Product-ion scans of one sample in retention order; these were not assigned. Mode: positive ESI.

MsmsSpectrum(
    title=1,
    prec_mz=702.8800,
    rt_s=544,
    peaks=[(158.964, 18), (173.096, 18), (226.954, 100), (275.157, 16), (329.250, 18), (341.161, 19), (383.904, 16), (474.400, 19), (635.415, 22), (700.470, 17)]
)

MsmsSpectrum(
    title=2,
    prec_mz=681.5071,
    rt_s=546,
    peaks=[(146.004, 12), (164.009, 58), (540.471, 100), (541.480, 26), (558.491, 12), (638.449, 28), (639.454, 25), (640.470, 14), (678.550, 20), (679.570, 15)]
)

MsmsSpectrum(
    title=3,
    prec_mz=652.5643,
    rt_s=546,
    peaks=[(137.128, 66), (157.053, 54), (207.170, 100), (309.213, 72), (336.924, 97), (366.273, 63), (396.315, 100), (449.248, 57), (554.287, 56), (650.336, 54)]
)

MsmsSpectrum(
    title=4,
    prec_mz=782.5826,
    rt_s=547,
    peaks=[(124.999, 11), (184.074, 100), (185.074, 9), (186.082, 10), (351.173, 11), (372.910, 10), (382.276, 10), (439.217, 10), (442.916, 10), (764.567, 15)]
)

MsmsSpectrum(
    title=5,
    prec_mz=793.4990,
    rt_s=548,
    peaks=[(184.073, 100), (207.998, 24), (226.951, 16), (270.970, 15), (378.934, 14), (496.304, 15), (517.272, 21), (518.286, 17), (551.802, 18), (732.512, 22)]
)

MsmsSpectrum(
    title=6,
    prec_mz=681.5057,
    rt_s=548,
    peaks=[(120.966, 35), (164.008, 48), (173.015, 23), (270.979, 22), (540.473, 100), (541.472, 47), (558.507, 21), (621.452, 24), (638.453, 74), (639.426, 23)]
)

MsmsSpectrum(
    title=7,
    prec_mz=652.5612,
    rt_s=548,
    peaks=[(106.952, 19), (179.120, 21), (200.955, 25), (207.163, 17), (226.952, 22), (267.160, 18), (368.284, 19), (449.251, 22), (650.547, 17), (652.553, 100)]
)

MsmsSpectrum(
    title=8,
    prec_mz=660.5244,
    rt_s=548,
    peaks=[(226.955, 21), (245.226, 22), (262.253, 46), (263.257, 21), (500.478, 61), (501.485, 33), (518.492, 100), (519.498, 40), (598.464, 25), (603.465, 25)]
)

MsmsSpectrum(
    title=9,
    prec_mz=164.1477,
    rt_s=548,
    peaks=[(108.081, 10), (120.082, 32), (122.093, 14), (134.097, 46), (134.134, 13), (135.106, 100), (146.108, 11), (148.106, 22), (149.123, 24), (150.109, 11)]
)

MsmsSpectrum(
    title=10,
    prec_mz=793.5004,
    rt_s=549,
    peaks=[(90.982, 16), (121.105, 18), (175.076, 18), (181.955, 15), (183.125, 15), (184.073, 100), (201.076, 15), (257.186, 15), (429.893, 14), (790.579, 15)]
)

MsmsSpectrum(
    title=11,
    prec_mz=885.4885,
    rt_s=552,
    peaks=[(226.949, 18), (270.984, 10), (583.290, 17), (816.409, 14), (816.578, 14), (817.488, 100), (818.489, 55), (819.500, 23), (820.487, 13), (823.132, 9)]
)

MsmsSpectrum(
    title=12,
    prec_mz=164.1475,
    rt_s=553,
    peaks=[(107.072, 16), (120.080, 42), (121.090, 15), (132.088, 23), (134.098, 45), (135.106, 100), (137.108, 20), (148.117, 57), (149.119, 36), (164.146, 16)]
)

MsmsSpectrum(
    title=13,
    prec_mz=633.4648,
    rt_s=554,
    peaks=[(133.097, 19), (159.123, 18), (226.953, 100), (226.992, 18), (263.115, 19), (279.121, 18), (311.257, 16), (329.201, 15), (331.237, 17), (359.258, 19)]
)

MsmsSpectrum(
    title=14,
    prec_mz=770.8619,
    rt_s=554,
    peaks=[(184.075, 57), (226.953, 56), (228.951, 31), (381.289, 24), (413.269, 100), (414.261, 53), (430.929, 19), (465.209, 18), (647.504, 18), (711.752, 18)]
)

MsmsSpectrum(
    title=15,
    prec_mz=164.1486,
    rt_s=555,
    peaks=[(105.043, 16), (105.062, 16), (106.069, 16), (120.084, 48), (133.085, 20), (134.096, 85), (135.105, 100), (148.110, 34), (149.123, 43), (164.147, 29)]
)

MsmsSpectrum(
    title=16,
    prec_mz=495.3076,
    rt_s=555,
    peaks=[(135.051, 16), (158.964, 54), (226.949, 43), (255.129, 18), (260.957, 15), (279.125, 16), (354.824, 16), (381.228, 16), (493.309, 15), (495.303, 100)]
)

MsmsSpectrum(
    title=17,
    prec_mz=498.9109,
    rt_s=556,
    peaks=[(158.967, 100), (159.965, 14), (165.070, 15), (219.110, 20), (235.129, 19), (340.930, 15), (363.065, 19), (420.867, 14), (496.297, 18), (497.273, 19)]
)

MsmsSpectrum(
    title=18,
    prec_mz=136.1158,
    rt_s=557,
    peaks=[(93.073, 16), (106.065, 36), (107.071, 13), (118.076, 15), (119.073, 13), (120.082, 66), (121.090, 100), (122.091, 14), (134.095, 33), (136.113, 26)]
)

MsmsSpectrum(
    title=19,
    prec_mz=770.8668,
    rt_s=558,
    peaks=[(184.074, 29), (184.111, 16), (226.952, 100), (294.938, 30), (362.656, 15), (362.926, 26), (400.206, 15), (414.269, 17), (430.920, 55), (593.452, 14)]
)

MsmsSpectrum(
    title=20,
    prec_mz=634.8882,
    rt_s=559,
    peaks=[(93.069, 16), (157.104, 19), (159.115, 20), (226.952, 100), (255.231, 16), (285.220, 17), (289.158, 30), (333.238, 36), (359.260, 20), (617.462, 16)]
)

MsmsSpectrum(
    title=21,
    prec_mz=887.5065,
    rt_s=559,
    peaks=[(158.960, 12), (226.965, 16), (308.930, 13), (379.923, 13), (493.339, 12), (583.272, 21), (818.604, 27), (819.500, 100), (820.509, 67), (821.510, 20)]
)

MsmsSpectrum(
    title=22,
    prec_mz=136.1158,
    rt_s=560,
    peaks=[(91.073, 24), (103.057, 15), (106.066, 56), (107.074, 16), (108.077, 34), (120.083, 50), (121.090, 100), (122.093, 27), (134.098, 54), (136.113, 89)]
)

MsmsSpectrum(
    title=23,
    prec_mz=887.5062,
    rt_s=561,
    peaks=[(158.962, 14), (226.954, 18), (557.278, 13), (704.782, 14), (777.746, 16), (814.762, 14), (819.503, 100), (820.502, 38), (821.505, 27), (822.494, 17)]
)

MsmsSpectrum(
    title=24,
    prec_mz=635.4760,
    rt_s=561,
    peaks=[(158.964, 25), (163.150, 12), (226.951, 100), (233.225, 11), (244.840, 11), (294.246, 11), (333.241, 27), (345.250, 16), (397.222, 13), (635.477, 22)]
)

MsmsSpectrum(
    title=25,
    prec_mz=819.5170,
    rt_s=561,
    peaks=[(124.999, 70), (146.982, 88), (184.072, 95), (226.952, 100), (517.277, 65), (518.286, 65), (634.511, 71), (683.499, 65), (684.524, 66), (816.593, 79)]
)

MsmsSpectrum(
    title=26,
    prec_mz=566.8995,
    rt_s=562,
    peaks=[(155.149, 17), (158.966, 35), (159.120, 16), (189.122, 13), (191.932, 16), (226.951, 100), (227.958, 27), (262.924, 14), (271.108, 15), (361.898, 16)]
)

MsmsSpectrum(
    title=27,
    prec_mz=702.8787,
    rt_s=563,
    peaks=[(158.964, 10), (183.060, 9), (226.951, 100), (294.937, 42), (312.170, 11), (336.323, 10), (361.894, 10), (362.924, 23), (440.880, 11), (700.930, 11)]
)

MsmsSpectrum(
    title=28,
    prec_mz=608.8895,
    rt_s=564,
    peaks=[(134.997, 14), (135.018, 12), (200.952, 100), (242.945, 13), (243.180, 14), (268.938, 22), (270.982, 15), (294.867, 15), (336.928, 20), (606.374, 14)]
)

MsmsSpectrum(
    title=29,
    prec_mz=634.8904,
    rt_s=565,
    peaks=[(181.080, 10), (200.952, 14), (226.952, 100), (227.951, 12), (277.169, 15), (283.211, 11), (294.945, 31), (362.916, 19), (413.282, 13), (456.880, 11)]
)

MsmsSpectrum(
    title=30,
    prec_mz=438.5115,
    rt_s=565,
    peaks=[(176.990, 43), (186.226, 48), (205.120, 53), (221.070, 42), (233.946, 56), (242.280, 100), (244.298, 50), (270.308, 42), (322.883, 48), (399.223, 53)]
)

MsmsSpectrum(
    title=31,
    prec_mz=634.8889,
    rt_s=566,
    peaks=[(103.009, 16), (109.107, 12), (159.987, 13), (223.098, 14), (226.953, 100), (362.922, 18), (430.944, 11), (431.315, 11), (438.491, 13), (449.807, 13)]
)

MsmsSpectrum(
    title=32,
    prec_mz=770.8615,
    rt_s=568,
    peaks=[(128.955, 17), (158.966, 25), (165.041, 18), (184.077, 25), (200.952, 21), (226.952, 100), (317.240, 19), (362.924, 56), (430.922, 42), (498.919, 18)]
)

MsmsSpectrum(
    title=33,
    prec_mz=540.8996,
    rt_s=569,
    peaks=[(129.997, 10), (135.011, 11), (156.992, 14), (158.962, 10), (189.046, 11), (200.951, 100), (227.776, 12), (378.904, 10), (473.272, 10), (523.601, 9)]
)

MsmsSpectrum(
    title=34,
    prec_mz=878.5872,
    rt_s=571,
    peaks=[(184.076, 100), (200.951, 11), (226.956, 9), (362.923, 6), (469.932, 7), (472.900, 6), (537.772, 6), (540.878, 10), (552.366, 6), (795.515, 7)]
)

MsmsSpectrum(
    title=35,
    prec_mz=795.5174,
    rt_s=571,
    peaks=[(184.073, 68), (226.949, 18), (369.143, 12), (389.223, 12), (430.909, 12), (615.441, 11), (727.143, 12), (737.496, 13), (793.566, 11), (795.508, 100)]
)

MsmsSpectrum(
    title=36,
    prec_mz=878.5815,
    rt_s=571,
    peaks=[(184.074, 100), (185.078, 18), (226.958, 14), (265.961, 14), (336.929, 16), (404.914, 12), (472.911, 13), (540.904, 15), (725.207, 13), (878.579, 16)]
)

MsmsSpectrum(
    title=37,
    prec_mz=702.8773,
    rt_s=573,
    peaks=[(89.113, 19), (135.005, 14), (158.966, 37), (226.949, 100), (227.964, 15), (294.938, 27), (348.256, 17), (362.927, 44), (430.914, 29), (656.824, 14)]
)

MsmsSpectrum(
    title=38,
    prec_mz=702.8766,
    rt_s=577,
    peaks=[(158.967, 20), (216.917, 13), (226.952, 100), (277.166, 12), (294.945, 29), (310.927, 12), (362.924, 30), (363.924, 12), (543.879, 12), (684.812, 12)]
)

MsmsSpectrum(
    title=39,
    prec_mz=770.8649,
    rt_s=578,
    peaks=[(184.071, 56), (226.951, 100), (228.955, 16), (233.110, 17), (272.060, 18), (294.938, 31), (298.910, 17), (362.922, 63), (389.929, 16), (430.909, 19)]
)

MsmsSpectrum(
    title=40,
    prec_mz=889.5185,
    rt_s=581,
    peaks=[(226.953, 12), (270.983, 12), (602.868, 13), (663.767, 13), (821.519, 100), (822.534, 22), (822.630, 13), (823.529, 16), (823.586, 15), (843.463, 13)]
)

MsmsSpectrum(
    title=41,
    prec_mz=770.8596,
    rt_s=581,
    peaks=[(184.076, 29), (185.075, 19), (200.950, 18), (226.952, 100), (294.937, 23), (362.928, 74), (383.174, 15), (430.909, 16), (432.891, 14), (714.503, 17)]
)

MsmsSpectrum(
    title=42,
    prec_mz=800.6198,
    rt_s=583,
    peaks=[(104.111, 47), (132.102, 49), (158.963, 90), (184.072, 100), (185.077, 48), (226.954, 94), (438.910, 52), (627.771, 57), (642.905, 52), (651.567, 51)]
)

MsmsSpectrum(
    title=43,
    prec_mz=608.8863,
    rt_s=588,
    peaks=[(129.990, 19), (135.007, 10), (200.952, 100), (225.073, 16), (227.959, 14), (243.937, 11), (270.971, 15), (336.921, 12), (605.381, 12), (605.413, 12)]
)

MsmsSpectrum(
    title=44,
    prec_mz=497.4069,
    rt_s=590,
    peaks=[(158.967, 100), (226.950, 63), (227.974, 11), (267.990, 8), (325.087, 10), (344.265, 8), (361.237, 9), (427.215, 8), (494.255, 9), (494.729, 9)]
)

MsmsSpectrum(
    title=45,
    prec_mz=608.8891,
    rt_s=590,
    peaks=[(135.007, 13), (200.953, 100), (225.070, 14), (226.956, 28), (265.968, 12), (270.976, 15), (280.856, 12), (336.931, 18), (411.199, 11), (606.412, 14)]
)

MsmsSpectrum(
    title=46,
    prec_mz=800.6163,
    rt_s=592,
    peaks=[(135.004, 12), (158.967, 19), (184.071, 24), (226.952, 27), (310.930, 12), (353.920, 13), (530.867, 12), (606.770, 14), (797.519, 100), (798.512, 59)]
)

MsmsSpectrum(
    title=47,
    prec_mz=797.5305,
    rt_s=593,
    peaks=[(158.961, 12), (184.073, 16), (226.954, 18), (430.899, 9), (441.300, 18), (464.884, 9), (465.307, 10), (546.783, 9), (628.367, 10), (797.520, 100)]
)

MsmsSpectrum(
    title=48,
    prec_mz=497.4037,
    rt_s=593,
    peaks=[(90.978, 8), (135.048, 10), (158.966, 100), (159.965, 15), (212.235, 10), (226.953, 59), (227.956, 8), (318.790, 9), (384.814, 9), (497.397, 78)]
)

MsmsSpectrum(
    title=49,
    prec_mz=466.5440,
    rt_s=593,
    peaks=[(132.988, 32), (226.952, 100), (230.063, 34), (242.277, 41), (267.885, 33), (275.128, 36), (329.248, 37), (330.241, 33), (463.870, 34), (464.320, 38)]
)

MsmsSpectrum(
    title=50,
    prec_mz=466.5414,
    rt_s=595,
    peaks=[(107.967, 53), (123.938, 48), (129.990, 42), (158.968, 68), (226.949, 100), (242.283, 49), (270.081, 35), (270.120, 52), (407.315, 55), (423.175, 44)]
)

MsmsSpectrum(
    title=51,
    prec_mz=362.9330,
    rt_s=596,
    peaks=[(90.978, 64), (104.968, 46), (122.983, 48), (158.964, 95), (159.093, 38), (163.073, 34), (226.954, 100), (227.967, 44), (240.027, 34), (240.057, 37)]
)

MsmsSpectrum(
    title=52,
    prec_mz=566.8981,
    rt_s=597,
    peaks=[(158.964, 18), (181.083, 6), (218.971, 7), (226.953, 100), (227.953, 11), (279.127, 6), (281.289, 10), (310.307, 14), (321.068, 6), (564.837, 7)]
)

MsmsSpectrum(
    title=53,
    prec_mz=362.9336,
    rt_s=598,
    peaks=[(122.983, 34), (158.965, 100), (207.146, 32), (219.015, 29), (226.952, 47), (230.063, 33), (231.063, 35), (275.201, 26), (343.234, 32), (346.209, 29)]
)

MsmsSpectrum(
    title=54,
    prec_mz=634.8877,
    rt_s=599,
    peaks=[(115.147, 7), (158.965, 37), (226.953, 100), (227.956, 9), (294.860, 7), (294.933, 13), (309.997, 8), (379.255, 7), (405.326, 6), (416.854, 7)]
)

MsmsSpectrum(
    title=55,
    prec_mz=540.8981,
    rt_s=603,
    peaks=[(129.996, 15), (135.004, 27), (136.009, 14), (200.952, 100), (226.942, 15), (257.153, 14), (270.969, 16), (321.249, 13), (350.873, 15), (539.365, 17)]
)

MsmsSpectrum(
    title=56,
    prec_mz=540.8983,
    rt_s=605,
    peaks=[(135.002, 25), (135.111, 15), (158.964, 15), (200.955, 100), (226.955, 25), (249.169, 13), (270.984, 15), (283.122, 14), (504.286, 13), (539.281, 16)]
)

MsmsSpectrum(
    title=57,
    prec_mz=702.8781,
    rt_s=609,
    peaks=[(135.007, 7), (158.963, 23), (159.973, 6), (226.954, 100), (227.960, 8), (249.166, 7), (294.946, 14), (327.254, 7), (362.930, 20), (430.917, 7)]
)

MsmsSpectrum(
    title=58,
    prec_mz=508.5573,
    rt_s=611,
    peaks=[(158.969, 93), (163.139, 75), (175.954, 58), (195.102, 60), (237.119, 95), (258.282, 58), (315.102, 63), (441.243, 71), (450.289, 58), (506.356, 100)]
)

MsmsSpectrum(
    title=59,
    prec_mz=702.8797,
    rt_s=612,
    peaks=[(158.962, 9), (160.968, 6), (174.952, 6), (206.894, 6), (226.952, 100), (294.949, 11), (362.926, 24), (430.896, 8), (430.925, 8), (436.976, 7)]
)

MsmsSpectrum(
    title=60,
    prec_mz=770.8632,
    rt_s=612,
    peaks=[(226.951, 91), (362.928, 73), (430.915, 100), (498.901, 52), (499.907, 22), (566.899, 27), (634.869, 21), (697.330, 17), (767.576, 19), (768.589, 23)]
)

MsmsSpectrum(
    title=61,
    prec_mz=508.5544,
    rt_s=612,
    peaks=[(90.978, 72), (108.950, 97), (135.006, 72), (200.949, 69), (256.264, 100), (298.916, 62), (308.897, 65), (377.803, 73), (497.816, 88), (506.213, 82)]
)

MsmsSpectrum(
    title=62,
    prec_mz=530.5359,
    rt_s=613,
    peaks=[(158.967, 100), (200.953, 86), (226.951, 51), (243.940, 36), (281.115, 47), (351.262, 36), (362.935, 45), (395.011, 39), (427.312, 36), (494.837, 39)]
)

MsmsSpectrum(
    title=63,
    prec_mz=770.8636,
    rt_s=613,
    peaks=[(158.965, 13), (184.071, 12), (226.921, 8), (226.953, 100), (228.954, 7), (265.966, 7), (294.936, 14), (362.924, 50), (430.913, 28), (543.891, 7)]
)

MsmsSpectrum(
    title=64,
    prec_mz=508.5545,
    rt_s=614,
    peaks=[(134.997, 78), (137.058, 91), (142.937, 100), (200.952, 92), (257.262, 100), (284.294, 85), (367.865, 85), (371.156, 95), (382.314, 88), (506.409, 80)]
)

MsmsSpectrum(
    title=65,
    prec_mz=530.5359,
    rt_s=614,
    peaks=[(123.944, 36), (135.006, 34), (158.964, 40), (200.957, 33), (221.973, 31), (226.952, 100), (270.997, 32), (271.902, 34), (417.276, 39), (422.855, 30)]
)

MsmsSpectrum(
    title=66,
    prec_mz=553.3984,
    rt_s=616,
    peaks=[(175.952, 18), (216.946, 23), (226.956, 35), (313.182, 100), (362.933, 19), (550.630, 47), (550.670, 18), (551.343, 24), (551.647, 35), (553.401, 28)]
)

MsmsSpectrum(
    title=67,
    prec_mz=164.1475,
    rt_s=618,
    peaks=[(83.034, 14), (104.048, 16), (119.075, 13), (120.082, 23), (132.067, 13), (134.097, 80), (135.105, 100), (136.109, 24), (148.114, 50), (162.135, 12)]
)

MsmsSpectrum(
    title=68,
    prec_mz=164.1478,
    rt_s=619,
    peaks=[(103.051, 13), (107.080, 12), (115.062, 15), (120.085, 25), (134.098, 61), (135.105, 100), (136.111, 17), (146.098, 12), (148.112, 38), (149.122, 18)]
)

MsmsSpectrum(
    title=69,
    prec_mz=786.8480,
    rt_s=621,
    peaks=[(158.969, 40), (200.957, 24), (209.075, 20), (226.954, 100), (227.955, 22), (310.928, 28), (378.912, 21), (379.925, 40), (514.899, 22), (515.886, 21)]
)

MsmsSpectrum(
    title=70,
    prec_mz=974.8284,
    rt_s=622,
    peaks=[(226.955, 100), (362.927, 24), (430.910, 48), (431.918, 36), (566.887, 36), (567.878, 24), (634.874, 33), (702.855, 30), (747.786, 22), (776.830, 23)]
)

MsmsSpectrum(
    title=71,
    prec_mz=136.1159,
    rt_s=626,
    peaks=[(93.058, 9), (94.063, 7), (95.071, 7), (106.068, 15), (118.067, 11), (120.082, 45), (121.091, 100), (122.095, 20), (134.099, 36), (136.113, 29)]
)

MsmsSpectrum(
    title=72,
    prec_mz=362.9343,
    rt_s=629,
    peaks=[(90.974, 34), (104.967, 30), (110.064, 34), (130.972, 31), (158.962, 100), (201.014, 30), (223.089, 33), (226.955, 50), (252.079, 42), (361.248, 54)]
)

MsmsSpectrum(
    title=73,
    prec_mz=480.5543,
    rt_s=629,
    peaks=[(135.006, 12), (158.977, 13), (162.941, 13), (242.274, 12), (389.163, 14), (392.421, 24), (421.368, 11), (447.776, 14), (478.262, 14), (480.548, 100)]
)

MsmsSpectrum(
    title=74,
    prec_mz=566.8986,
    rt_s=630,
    peaks=[(60.003, 6), (135.002, 5), (158.965, 35), (226.953, 100), (227.955, 12), (250.877, 5), (263.141, 6), (294.942, 9), (311.172, 6), (364.922, 5)]
)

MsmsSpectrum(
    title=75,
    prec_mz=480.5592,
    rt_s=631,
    peaks=[(135.007, 84), (158.961, 75), (159.055, 93), (162.936, 67), (191.034, 84), (214.258, 77), (230.921, 67), (275.138, 87), (315.162, 100), (343.094, 85)]
)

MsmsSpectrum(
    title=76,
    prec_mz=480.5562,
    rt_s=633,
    peaks=[(193.084, 17), (227.130, 14), (230.946, 9), (235.087, 15), (237.114, 14), (277.057, 13), (352.847, 15), (397.246, 11), (478.516, 14), (480.551, 100)]
)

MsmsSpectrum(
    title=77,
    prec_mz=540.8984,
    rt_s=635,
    peaks=[(72.925, 12), (129.991, 16), (135.001, 29), (158.970, 14), (200.950, 100), (206.196, 12), (270.977, 14), (347.205, 14), (475.302, 14), (490.847, 12)]
)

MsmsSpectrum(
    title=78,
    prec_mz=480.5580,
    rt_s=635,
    peaks=[(124.084, 69), (156.137, 97), (200.954, 77), (278.960, 89), (281.132, 100), (298.920, 90), (299.150, 100), (388.202, 90), (414.257, 72), (478.349, 74)]
)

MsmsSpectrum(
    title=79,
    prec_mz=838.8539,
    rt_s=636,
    peaks=[(226.950, 41), (278.924, 10), (294.942, 14), (362.926, 46), (422.881, 8), (430.914, 100), (431.914, 14), (498.897, 33), (499.902, 8), (563.826, 8)]
)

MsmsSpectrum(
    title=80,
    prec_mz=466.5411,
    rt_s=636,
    peaks=[(129.990, 45), (135.009, 63), (135.053, 81), (226.955, 62), (278.147, 100), (383.184, 60), (385.173, 70), (423.348, 49), (430.850, 77), (447.254, 75)]
)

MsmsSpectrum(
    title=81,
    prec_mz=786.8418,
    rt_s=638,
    peaks=[(158.965, 68), (226.947, 100), (277.904, 32), (294.942, 37), (362.923, 38), (378.921, 51), (381.992, 32), (398.885, 31), (448.929, 34), (648.548, 32)]
)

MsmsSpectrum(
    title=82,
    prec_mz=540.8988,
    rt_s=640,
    peaks=[(129.986, 25), (130.976, 18), (135.005, 45), (158.968, 22), (200.953, 100), (200.980, 20), (226.948, 28), (270.981, 19), (507.315, 18), (538.443, 17)]
)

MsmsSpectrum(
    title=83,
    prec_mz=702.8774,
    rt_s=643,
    peaks=[(158.966, 16), (216.938, 7), (226.952, 100), (227.949, 9), (294.939, 14), (362.928, 34), (363.930, 9), (364.932, 8), (430.910, 10), (566.873, 8)]
)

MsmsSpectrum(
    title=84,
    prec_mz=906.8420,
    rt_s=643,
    peaks=[(158.969, 18), (226.949, 65), (294.935, 23), (362.927, 51), (363.917, 17), (380.959, 18), (430.912, 100), (498.901, 32), (566.887, 19), (634.872, 35)]
)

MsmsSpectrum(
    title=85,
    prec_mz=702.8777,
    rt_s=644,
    peaks=[(158.962, 13), (200.960, 6), (226.951, 100), (227.952, 8), (294.941, 11), (321.896, 6), (362.923, 52), (430.916, 24), (659.288, 5), (671.887, 6)]
)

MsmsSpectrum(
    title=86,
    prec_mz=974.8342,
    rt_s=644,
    peaks=[(134.997, 17), (226.953, 30), (362.928, 41), (430.913, 100), (498.890, 24), (566.887, 48), (567.883, 30), (634.872, 56), (636.820, 18), (770.855, 23)]
)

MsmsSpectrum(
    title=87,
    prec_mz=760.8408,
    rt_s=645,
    peaks=[(125.135, 17), (158.962, 54), (218.920, 39), (226.949, 100), (242.915, 18), (265.976, 21), (336.934, 17), (352.902, 28), (420.877, 19), (476.187, 20)]
)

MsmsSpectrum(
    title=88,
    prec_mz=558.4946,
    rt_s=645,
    peaks=[(135.009, 51), (158.967, 83), (197.083, 35), (200.957, 31), (219.124, 39), (226.953, 100), (230.928, 70), (240.928, 32), (326.864, 33), (556.290, 39)]
)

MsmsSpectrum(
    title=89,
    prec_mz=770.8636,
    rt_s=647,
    peaks=[(158.964, 26), (226.952, 100), (227.956, 16), (294.943, 28), (311.189, 10), (362.924, 50), (415.194, 9), (430.914, 47), (431.918, 12), (498.901, 20)]
)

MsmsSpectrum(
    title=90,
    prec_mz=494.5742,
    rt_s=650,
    peaks=[(90.980, 54), (158.961, 100), (179.075, 45), (181.091, 50), (193.086, 47), (226.958, 53), (286.884, 51), (475.302, 65), (492.586, 46), (492.772, 45)]
)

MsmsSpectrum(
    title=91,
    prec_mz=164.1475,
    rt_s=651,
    peaks=[(108.081, 11), (118.069, 11), (120.082, 14), (121.088, 17), (134.096, 61), (135.103, 100), (136.106, 25), (149.120, 15), (150.120, 22), (164.144, 15)]
)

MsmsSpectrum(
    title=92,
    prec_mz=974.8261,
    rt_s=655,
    peaks=[(158.966, 25), (226.954, 64), (362.921, 44), (430.914, 100), (498.906, 34), (566.897, 36), (567.911, 24), (634.879, 33), (702.844, 20), (704.947, 21)]
)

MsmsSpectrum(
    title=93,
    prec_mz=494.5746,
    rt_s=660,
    peaks=[(158.962, 97), (214.092, 72), (226.946, 81), (226.966, 100), (240.274, 74), (245.135, 97), (248.198, 76), (281.890, 75), (354.245, 81), (492.768, 91)]
)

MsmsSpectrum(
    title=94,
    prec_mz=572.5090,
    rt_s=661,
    peaks=[(158.975, 10), (180.985, 8), (200.950, 9), (226.959, 8), (233.916, 10), (243.947, 9), (270.982, 9), (321.955, 12), (378.919, 8), (572.501, 100)]
)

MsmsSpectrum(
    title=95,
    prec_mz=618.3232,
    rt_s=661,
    peaks=[(158.970, 40), (226.955, 36), (310.938, 20), (315.057, 60), (333.065, 55), (334.072, 19), (521.223, 91), (522.226, 100), (523.221, 93), (595.277, 21)]
)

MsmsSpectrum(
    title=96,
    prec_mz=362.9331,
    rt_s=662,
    peaks=[(90.980, 30), (149.130, 24), (158.966, 100), (212.050, 15), (226.954, 23), (227.952, 18), (232.060, 13), (240.065, 15), (361.126, 13), (361.221, 14)]
)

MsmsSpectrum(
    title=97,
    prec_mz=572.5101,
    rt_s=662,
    peaks=[(200.954, 69), (226.953, 81), (234.949, 70), (262.215, 81), (369.900, 77), (379.035, 73), (385.224, 79), (393.135, 83), (463.335, 71), (534.940, 100)]
)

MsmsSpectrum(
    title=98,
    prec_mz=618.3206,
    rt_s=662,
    peaks=[(200.953, 25), (226.951, 51), (315.052, 21), (333.066, 25), (379.097, 19), (521.227, 100), (522.227, 36), (523.222, 70), (524.219, 20), (582.411, 19)]
)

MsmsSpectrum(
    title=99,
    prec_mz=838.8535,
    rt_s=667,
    peaks=[(158.961, 18), (226.952, 68), (227.959, 12), (270.969, 12), (294.941, 27), (362.927, 85), (430.915, 100), (431.919, 18), (498.907, 28), (566.892, 18)]
)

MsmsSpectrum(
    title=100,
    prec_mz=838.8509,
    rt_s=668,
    peaks=[(158.966, 20), (226.953, 73), (294.940, 27), (362.923, 90), (430.914, 100), (431.909, 17), (432.918, 15), (498.895, 40), (499.903, 20), (566.888, 32)]
)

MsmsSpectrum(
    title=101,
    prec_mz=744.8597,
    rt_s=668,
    peaks=[(200.951, 26), (226.952, 60), (336.927, 36), (362.925, 18), (363.023, 21), (378.910, 22), (404.912, 21), (469.928, 27), (472.900, 100), (608.880, 19)]
)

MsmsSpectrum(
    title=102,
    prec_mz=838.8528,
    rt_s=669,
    peaks=[(158.964, 13), (226.953, 82), (294.943, 20), (309.993, 10), (362.925, 37), (430.916, 100), (431.922, 19), (498.905, 53), (566.889, 12), (778.849, 10)]
)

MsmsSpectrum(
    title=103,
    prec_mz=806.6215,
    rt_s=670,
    peaks=[(135.003, 13), (158.967, 29), (226.952, 65), (265.958, 21), (430.924, 16), (470.038, 13), (498.902, 13), (632.812, 16), (702.856, 14), (806.617, 100)]
)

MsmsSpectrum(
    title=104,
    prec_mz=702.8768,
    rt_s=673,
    peaks=[(158.964, 12), (200.946, 6), (226.952, 100), (227.953, 6), (242.919, 5), (294.942, 8), (362.927, 30), (363.937, 5), (430.915, 4), (462.894, 4)]
)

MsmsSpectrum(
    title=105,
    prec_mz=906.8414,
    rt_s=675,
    peaks=[(226.953, 100), (336.937, 17), (362.925, 84), (420.875, 17), (430.914, 88), (498.902, 66), (566.870, 24), (567.900, 23), (634.859, 19), (685.312, 22)]
)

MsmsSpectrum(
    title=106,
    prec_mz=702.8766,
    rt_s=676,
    peaks=[(158.965, 12), (195.177, 5), (226.953, 100), (227.953, 6), (228.951, 6), (294.939, 13), (362.926, 20), (430.915, 8), (458.183, 4), (700.483, 4)]
)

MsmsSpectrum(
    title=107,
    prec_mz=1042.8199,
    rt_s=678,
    peaks=[(226.954, 100), (362.939, 46), (412.247, 19), (430.917, 79), (498.896, 66), (566.882, 43), (634.877, 49), (683.000, 15), (702.863, 17), (864.219, 17)]
)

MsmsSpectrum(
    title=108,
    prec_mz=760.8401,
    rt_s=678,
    peaks=[(216.922, 25), (226.956, 100), (242.070, 20), (242.925, 21), (244.989, 23), (352.903, 41), (362.930, 53), (420.890, 22), (490.923, 22), (494.557, 25)]
)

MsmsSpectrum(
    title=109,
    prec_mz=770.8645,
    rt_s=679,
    peaks=[(158.965, 10), (172.116, 7), (226.951, 100), (270.975, 7), (294.939, 22), (362.924, 46), (430.912, 38), (431.917, 8), (472.877, 6), (498.900, 13)]
)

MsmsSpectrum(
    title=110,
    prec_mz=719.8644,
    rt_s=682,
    peaks=[(106.956, 21), (200.952, 20), (226.953, 100), (242.927, 38), (362.930, 25), (380.942, 31), (430.890, 21), (437.863, 22), (515.167, 22), (717.576, 20)]
)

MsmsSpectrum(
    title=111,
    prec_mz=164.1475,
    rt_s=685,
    peaks=[(93.076, 12), (107.073, 11), (120.083, 19), (134.096, 42), (135.105, 100), (135.129, 14), (148.113, 24), (149.123, 28), (150.121, 18), (164.147, 44)]
)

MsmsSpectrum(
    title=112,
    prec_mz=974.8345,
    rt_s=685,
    peaks=[(226.953, 56), (362.927, 58), (430.917, 100), (498.899, 41), (566.890, 57), (567.903, 23), (634.875, 45), (702.828, 28), (702.863, 21), (772.820, 22)]
)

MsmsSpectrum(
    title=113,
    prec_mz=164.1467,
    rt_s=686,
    peaks=[(120.081, 13), (121.082, 8), (122.090, 10), (134.098, 64), (134.123, 8), (135.106, 100), (136.109, 9), (147.104, 9), (148.113, 23), (153.082, 9)]
)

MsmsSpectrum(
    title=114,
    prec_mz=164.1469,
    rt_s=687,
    peaks=[(108.086, 13), (119.075, 19), (120.086, 20), (121.087, 23), (122.087, 12), (132.077, 12), (134.098, 72), (135.105, 100), (136.110, 27), (148.114, 15)]
)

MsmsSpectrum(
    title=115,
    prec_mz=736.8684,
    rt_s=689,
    peaks=[(135.006, 33), (158.957, 30), (200.961, 21), (226.953, 100), (228.956, 19), (270.974, 22), (336.932, 19), (543.892, 22), (566.891, 18), (733.545, 22)]
)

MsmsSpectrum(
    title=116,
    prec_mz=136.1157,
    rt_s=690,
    peaks=[(91.056, 9), (94.062, 7), (104.051, 8), (105.057, 6), (106.067, 34), (120.081, 63), (121.089, 100), (122.090, 11), (132.085, 6), (134.096, 13)]
)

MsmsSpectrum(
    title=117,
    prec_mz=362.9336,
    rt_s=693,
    peaks=[(90.980, 12), (122.976, 17), (147.091, 12), (158.966, 100), (215.034, 16), (219.097, 14), (226.951, 41), (229.951, 17), (231.057, 17), (241.052, 12)]
)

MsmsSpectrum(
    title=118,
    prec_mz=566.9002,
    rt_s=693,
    peaks=[(90.979, 6), (90.995, 5), (158.965, 38), (226.952, 100), (227.953, 17), (228.957, 6), (294.947, 8), (298.920, 5), (385.262, 5), (565.371, 7)]
)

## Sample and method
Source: Porites compressa
Acquired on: maXis
Run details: health: bleached; method: maXis; material: coral
Project: Coral Workshop Data Hawaii Institute of Marine Biology
MassIVE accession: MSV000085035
